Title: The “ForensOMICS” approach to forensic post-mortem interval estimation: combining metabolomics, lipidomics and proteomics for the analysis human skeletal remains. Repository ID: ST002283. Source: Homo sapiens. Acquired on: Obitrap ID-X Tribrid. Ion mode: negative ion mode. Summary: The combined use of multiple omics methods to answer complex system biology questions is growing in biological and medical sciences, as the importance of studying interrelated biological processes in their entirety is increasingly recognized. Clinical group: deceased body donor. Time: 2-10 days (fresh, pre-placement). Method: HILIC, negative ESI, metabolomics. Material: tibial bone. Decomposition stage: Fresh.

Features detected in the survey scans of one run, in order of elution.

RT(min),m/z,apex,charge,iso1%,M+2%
1.13,732.327,2.9e4,-,-,-
1.36,726.384,5.6e4,-,-,-
1.43,530.368,5.9e4,-,-,-
1.45,617.353,9.3e4,1,41,-
1.45,367.085,3.0e4,-,-,-
1.46,511.173,9.3e4,1,37,14
1.46,377.242,4.7e4,-,-,-
1.47,421.297,1.5e5,1,27,-
1.47,493.358,9.8e4,-,-,-
1.47,730.436,4.9e4,1,65,29
1.47,641.373,4.4e4,1,53,-
1.47,625.448,4.2e4,1,53,-
1.47,600.373,4.0e4,1,44,-
1.47,763.572,3.9e4,1,65,-
1.47,397.087,3.4e4,-,-,-
1.47,377.294,3.2e4,-,-,-
1.48,379.277,1.5e5,-,-,-
1.48,691.534,1.3e5,1,52,22
1.48,569.334,8.7e4,1,46,-
1.48,377.299,5.0e4,-,-,-
1.48,420.320,4.8e4,-,-,-
1.48,527.287,4.3e4,1,45,-
1.48,422.111,3.7e4,-,-,-
1.48,536.197,3.5e4,1,55,-
1.48,366.086,3.4e4,-,-,-
1.48,572.341,3.3e4,1,34,-
1.48,354.029,3.1e4,-,-,-
1.48,494.150,3.0e4,1,39,-
1.48,463.325,2.8e4,-,-,-
1.49,405.302,8.6e4,1,29,-
1.49,451.308,4.9e4,-,-,-
1.49,421.278,4.7e4,1,35,-
1.49,469.126,3.9e4,-,-,-
1.49,805.620,3.0e4,1,79,-
1.50,375.255,3.8e4,1,24,94
1.51,372.110,3.1e4,-,-,-
1.52,466.300,1.5e5,1,26,-
1.52,561.301,1.3e5,1,31,-
1.52,633.340,1.1e5,1,41,16
1.52,586.324,5.5e4,1,35,-
1.52,528.164,4.5e4,-,-,-
1.52,708.524,4.3e4,1,64,-
1.52,456.342,3.7e4,-,-,-
1.52,486.116,3.4e4,-,-,-
1.52,650.366,3.2e4,1,44,-
1.54,490.287,7.2e4,-,-,-
1.54,422.256,4.1e4,-,-,-
1.54,413.265,3.8e4,-,-,-
1.54,1085.490,3.3e4,-,-,-
1.54,438.269,3.1e4,-,-,-
1.54,1084.484,2.9e4,-,-,-
1.55,1115.528,4.6e4,-,-,-
1.55,355.033,4.1e4,-,-,-
1.56,473.143,8.5e4,1,29,-
1.56,447.255,7.9e4,-,-,-
1.56,727.385,7.2e4,-,-,-
1.56,370.074,7.0e4,-,-,-
1.56,1070.491,4.3e4,-,-,-
1.56,399.164,3.6e4,-,-,-
1.56,1124.529,3.1e4,-,-,-
1.56,544.277,3.1e4,-,-,-
1.56,1053.986,3.0e4,-,-,-
1.56,432.992,2.9e4,-,-,-
1.56,1003.968,2.9e4,-,-,-
1.56,932.936,2.8e4,-,-,-
1.57,407.166,5.5e4,-,-,-
1.57,487.305,5.5e4,-,-,-
1.57,1137.542,4.6e4,1,87,-
1.57,451.115,4.3e4,-,-,-
1.57,363.027,3.4e4,-,-,-
1.58,386.967,1.1e5,-,-,-
1.58,411.268,8.1e4,1,22,-
1.58,364.966,7.7e4,-,-,-
1.58,439.282,7.6e4,-,-,-
1.58,1089.504,3.8e4,-,-,-
1.58,968.446,3.3e4,-,-,-
1.58,1011.486,2.9e4,-,-,-
1.58,1055.480,2.8e4,-,-,-
1.58,1069.494,4.2e4,-,-,-
1.58,948.438,3.4e4,-,-,-
1.58,1081.501,3.0e4,-,-,-
1.59,925.440,7.1e4,-,-,-
1.59,363.164,3.7e4,-,-,-
1.59,1025.483,3.4e4,-,-,-
1.59,441.279,3.2e4,-,-,-
1.60,560.346,1.5e5,1,30,-
1.60,684.337,1.1e5,1,46,-
1.60,909.448,6.4e4,-,-,-
1.60,614.293,4.0e4,-,-,-
1.60,537.114,3.7e4,-,-,-
1.60,409.289,3.2e4,-,-,-
1.61,726.383,1.3e5,-,-,-
1.61,613.298,5.8e4,-,-,-
1.61,1154.540,4.9e4,-,-,-
1.61,869.411,4.4e4,-,-,-
1.61,1038.484,4.0e4,-,-,-
1.62,645.245,1.4e5,-,-,-
1.62,477.186,1.1e5,-,-,-
1.62,399.237,1.0e5,-,-,-
1.62,585.226,9.5e4,-,-,-
